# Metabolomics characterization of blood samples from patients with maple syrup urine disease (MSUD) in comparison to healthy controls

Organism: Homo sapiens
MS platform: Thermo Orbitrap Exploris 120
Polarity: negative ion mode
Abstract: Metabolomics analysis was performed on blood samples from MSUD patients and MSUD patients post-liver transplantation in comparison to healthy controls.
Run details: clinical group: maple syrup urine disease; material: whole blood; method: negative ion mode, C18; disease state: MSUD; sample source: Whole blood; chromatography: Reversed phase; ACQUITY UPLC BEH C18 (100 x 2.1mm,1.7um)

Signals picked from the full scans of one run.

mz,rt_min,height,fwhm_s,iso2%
230.8695,3.76,9.2e4,11,-
223.0200,3.76,9.1e4,32,-
232.0126,3.76,7.7e4,6,-
215.9218,3.76,6.0e4,11,-
96.9696,3.76,5.7e4,10,-
203.9008,3.76,4.6e4,17,-
246.9812,3.77,7.5e4,13,-
116.9285,3.77,4.4e5,10,-
345.0156,3.77,6.8e4,13,-
262.9552,3.78,5.1e4,12,-
328.9844,3.78,5.0e4,14,-
80.9168,3.79,6.8e5,1,-
116.9286,3.79,5.9e5,1,-
143.9915,3.79,1.2e5,15,-
148.0278,3.79,1.1e5,8,-
387.0263,3.79,7.0e4,11,-
201.8591,3.79,6.2e4,12,-
149.0242,3.80,1.6e5,8,-
80.9168,3.80,6.2e5,2,-
116.9286,3.81,5.7e5,1,-
120.0316,3.83,4.0e5,2,-
206.9004,3.83,7.1e4,14,-
205.9424,3.84,5.0e4,23,-
159.9392,3.85,3.7e5,16,-
204.8997,3.85,4.8e4,19,-
80.9168,3.88,6.4e5,5,-
142.9250,3.88,9.0e4,6,-
174.9512,3.89,1.2e5,6,-
216.8538,3.90,3.4e5,18,-
100.9336,3.91,3.3e5,2,-
78.9189,3.92,6.0e5,2,-
156.8949,3.93,1.3e5,8,-
156.8949,3.95,1.4e5,2,-
158.8932,3.95,9.4e4,9,-
78.9189,3.95,6.1e5,2,-
130.9442,3.96,3.2e5,2,-
80.9168,3.96,6.4e5,9,-
206.9004,3.97,4.9e4,2,-
78.9189,3.98,6.0e5,2,-
130.9442,3.99,3.1e5,5,-
156.8949,3.99,1.6e5,2,-
78.9189,4.00,5.8e5,1,-
206.9004,4.00,4.6e4,3,-
164.8955,4.00,1.2e5,12,-
158.8932,4.00,1.0e5,6,-
262.8188,4.00,4.9e4,25,-
78.9189,4.02,6.2e5,2,-
89.0244,4.02,3.7e5,12,-
160.8928,4.03,1.9e5,29,-
156.8949,4.04,1.7e5,3,-
164.8955,4.04,1.2e5,2,-
159.8939,4.05,1.9e5,28,-
234.9759,4.06,2.6e5,10,-
127.0013,4.06,2.3e5,2,-
160.0378,4.06,2.2e5,4,-
204.9040,4.07,6.2e4,28,-
80.9168,4.07,6.2e5,2,-
78.9189,4.07,6.1e5,3,-
117.9287,4.08,1.3e5,17,-
100.9336,4.08,2.9e5,1,-
162.8935,4.08,2.8e5,18,-
93.0207,4.09,2.3e5,3,-
164.8955,4.09,1.1e5,11,-
136.8917,4.09,1.1e5,49,-
158.8932,4.09,1.0e5,2,-
127.0013,4.10,2.5e5,4,-
161.8941,4.10,1.2e5,16,-
156.8949,4.10,1.5e5,7,-
117.9287,4.10,1.3e5,2,-
80.9168,4.11,6.3e5,5,-
240.8708,4.11,5.7e4,22,-
78.9189,4.13,6.0e5,2,-
159.9392,4.13,2.9e5,17,-
100.9336,4.13,2.9e5,3,-
130.9442,4.13,2.9e5,2,-
160.0378,4.14,2.1e5,2,-
234.9759,4.15,4.2e5,5,-
117.9287,4.15,1.3e5,3,-
160.0378,4.17,2.2e5,2,-
66.0098,4.17,1.7e5,4,-
80.9168,4.17,6.6e5,4,-
235.9737,4.18,5.7e5,9,-
399.9799,4.18,4.7e4,35,-
141.0170,4.18,7.4e5,1,-
256.8464,4.18,4.9e4,34,-
234.9758,4.19,5.0e5,1,-
201.0256,4.19,2.2e5,16,3
166.9937,4.19,1.2e5,2,-
93.0207,4.20,2.2e5,3,-
141.0170,4.21,7.5e5,2,-
117.9287,4.21,1.5e5,3,-
234.9758,4.22,5.5e5,2,-
89.0245,4.22,3.3e5,1,-
127.0013,4.22,2.1e5,3,-
134.8950,4.22,2.5e5,1,-
141.0170,4.23,7.6e5,1,-
78.9189,4.23,6.3e5,9,-
160.0378,4.23,2.2e5,4,-
66.0098,4.24,1.7e5,5,-
161.0456,4.24,1.1e5,2,-
141.0170,4.26,7.4e5,2,-
93.0207,4.26,2.3e5,3,-
161.0456,4.26,1.2e5,5,-
177.9682,4.26,1.1e5,9,-
118.0159,4.26,8.4e4,10,-
201.0256,4.27,2.2e5,27,-
160.0378,4.27,2.1e5,2,-
135.0425,4.27,1.7e5,11,-
117.9287,4.27,1.6e5,3,-
234.9758,4.27,7.1e5,2,-
166.9937,4.28,1.3e5,9,-
130.9442,4.28,2.3e5,2,-
126.9647,4.29,7.7e5,5,-
141.0170,4.30,7.5e5,4,-
117.9287,4.30,1.6e5,3,-
234.9758,4.30,7.8e5,2,-
160.0378,4.30,2.2e5,4,-
118.9269,4.31,4.6e4,4,-
130.9442,4.32,2.1e5,2,-
187.0099,4.33,6.2e4,43,-
141.0170,4.34,7.4e5,5,-
78.9189,4.34,6.1e5,1,-
126.9647,4.34,7.4e5,3,-
66.0098,4.34,1.8e5,5,-
130.9442,4.35,2.0e5,2,-
160.0378,4.36,2.3e5,7,-
161.0455,4.36,1.1e5,1,-
127.0014,4.37,2.1e5,1,-
130.9442,4.37,2.0e5,1,-
117.9287,4.37,1.9e5,5,-
80.9168,4.38,6.7e5,11,-
126.9647,4.38,7.4e5,3,-
78.9189,4.38,6.3e5,3,-
93.0207,4.38,2.2e5,10,-
130.9442,4.39,1.8e5,2,-
89.0244,4.40,3.4e5,9,-
118.0159,4.40,7.3e4,2,-
78.9189,4.40,6.3e5,1,-
100.9336,4.40,2.2e5,2,-
141.0169,4.41,7.2e5,1,-
166.9937,4.41,1.3e5,3,-
235.9795,4.41,5.4e4,5,-
100.9336,4.42,2.1e5,4,-
117.9287,4.42,2.0e5,3,-
130.9442,4.42,1.7e5,4,-
216.8538,4.43,4.0e5,12,-
126.9647,4.43,7.2e5,2,-
80.9168,4.43,6.5e5,3,-
217.0031,4.44,6.6e5,11,-
117.9287,4.45,1.9e5,1,-
118.9269,4.45,5.2e4,6,-
141.0170,4.45,7.0e5,2,-
161.0456,4.45,1.2e5,11,-
80.9168,4.46,6.8e5,4,-
126.9647,4.47,7.6e5,7,-
216.8538,4.48,4.3e5,4,-
217.0031,4.49,7.3e5,3,-
141.0170,4.49,6.9e5,3,-
160.0378,4.49,2.2e5,2,-
78.9189,4.49,6.5e5,4,-
89.0244,4.50,3.3e5,2,-
160.8927,4.50,6.7e4,2,-
160.0378,4.51,2.2e5,4,-
127.0013,4.51,1.9e5,2,-
89.0244,4.52,3.4e5,7,-
117.9287,4.52,2.2e5,5,-
135.0430,4.52,1.5e5,1,-
78.9189,4.53,6.1e5,2,-
93.0207,4.53,2.1e5,3,-
127.0013,4.53,1.9e5,4,-
130.9442,4.53,1.5e5,2,-
141.0169,4.54,6.9e5,3,-
100.9336,4.54,1.6e5,1,-
217.0030,4.54,8.0e5,4,-
117.9287,4.55,2.2e5,1,-
141.0169,4.55,6.7e5,1,-
93.0207,4.55,2.3e5,2,-
100.9336,4.56,1.8e5,6,-
118.0159,4.56,8.6e4,24,-
120.0316,4.57,4.4e5,65,-
160.0378,4.57,2.5e5,5,-
158.9392,4.58,2.6e5,4,-
66.0098,4.58,1.9e5,4,-
141.0170,4.58,6.5e5,2,-
127.0013,4.58,2.1e5,4,-
159.9392,4.58,3.1e5,14,-
78.9189,4.59,6.7e5,4,-
117.9287,4.59,2.3e5,3,-
112.0153,4.60,7.9e4,5,-
100.9336,4.63,1.8e5,5,-
89.0244,4.63,3.3e5,2,-
126.9647,4.64,7.4e5,2,-
141.0170,4.64,6.6e5,2,-
159.9392,4.64,2.9e5,3,-
160.9390,4.64,5.2e4,20,-
166.9937,4.66,1.3e5,7,-
78.9189,4.67,6.4e5,3,-
93.0207,4.67,2.2e5,6,-
161.0218,4.67,1.1e5,5,-
126.9647,4.68,7.7e5,2,-
